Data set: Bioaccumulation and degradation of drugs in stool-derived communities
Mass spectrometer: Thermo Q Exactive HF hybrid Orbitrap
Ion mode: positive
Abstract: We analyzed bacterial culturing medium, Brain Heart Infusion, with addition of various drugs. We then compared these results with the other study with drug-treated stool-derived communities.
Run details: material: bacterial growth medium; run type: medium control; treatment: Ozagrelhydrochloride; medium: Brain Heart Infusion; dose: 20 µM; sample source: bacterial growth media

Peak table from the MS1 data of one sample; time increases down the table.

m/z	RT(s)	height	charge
240.134	63	4.7e5	-
390.202	63	3.6e5	-
139.050	64	1.2e6	-
186.124	64	1.4e6	-
332.045	64	9.8e5	-
228.087	64	7.6e5	-
212.128	64	7.3e5	-
217.118	64	7.1e5	-
440.214	64	1.0e6	-
89.116	64	5.1e5	-
334.043	64	4.3e5	-
465.107	64	4.0e5	-
144.058	65	8.7e5	-
281.022	65	5.7e5	-
158.129	65	5.5e5	-
268.073	65	3.5e5	-
277.085	65	3.4e5	-
639.349	65	1.1e6	1
363.075	65	9.5e5	-
558.292	65	5.8e5	-
233.113	65	5.2e5	-
127.087	65	3.7e5	-
199.127	65	3.4e5	-
279.159	65	3.4e5	-
77.039	65	3.4e5	-
322.048	66	4.0e6	1
453.198	66	2.8e6	1
230.072	66	1.8e6	-
228.128	66	1.7e6	-
655.344	66	6.1e5	-
141.085	66	5.5e5	-
217.134	66	5.0e5	-
218.154	66	4.6e5	-
163.123	66	3.5e6	1
118.065	66	2.0e6	-
133.065	66	1.2e6	-
105.070	66	9.5e5	-
249.085	66	8.7e5	-
345.166	66	8.6e5	-
89.060	66	6.4e5	-
472.186	66	5.6e5	-
473.185	66	3.0e6	-
507.117	66	1.5e6	-
519.108	66	1.4e6	-
91.055	66	9.0e5	-
243.148	66	8.1e5	-
473.260	66	5.5e5	-
521.108	66	5.1e5	-
299.175	66	4.5e5	-
184.115	66	3.9e5	-
184.101	66	3.4e5	-
261.090	67	3.3e6	1
541.105	67	6.3e5	-
438.198	67	2.8e6	1
526.105	67	9.0e5	-
492.118	67	8.5e5	-
210.095	67	6.8e5	-
196.153	67	6.7e5	-
235.088	67	3.7e5	-
209.129	68	4.1e5	-
212.093	68	3.7e5	-
198.124	68	2.7e6	-
152.071	68	1.5e6	-
116.107	68	1.1e6	-
84.045	68	8.3e5	-
474.189	68	7.2e5	-
248.113	68	6.9e5	-
232.083	68	6.2e5	-
281.107	68	3.6e5	-
166.098	68	3.0e6	-
105.066	68	6.9e5	-
356.036	68	6.0e5	-
198.087	68	5.3e5	-
251.185	68	3.9e5	-
334.044	68	3.9e5	-
648.327	68	3.8e5	-
253.118	69	1.2e6	-
138.091	69	1.0e6	-
181.079	69	8.8e5	-
509.133	69	5.2e5	-
279.083	69	4.5e5	-
134.060	69	4.0e5	-
250.059	69	3.6e5	-
248.101	69	1.5e6	1
176.092	69	1.2e6	-
324.064	69	1.2e6	-
213.100	69	8.0e5	-
136.043	69	5.1e5	-
190.097	69	4.5e5	-
384.049	69	3.5e5	-
140.996	69	3.4e5	-
182.154	69	3.4e5	-
158.081	70	4.4e6	1
153.066	70	2.1e6	-
129.066	70	1.1e6	-
494.133	70	6.1e5	-
193.058	70	1.1e6	-
251.176	70	7.8e5	-
283.123	70	6.4e5	-
477.118	70	5.9e5	-
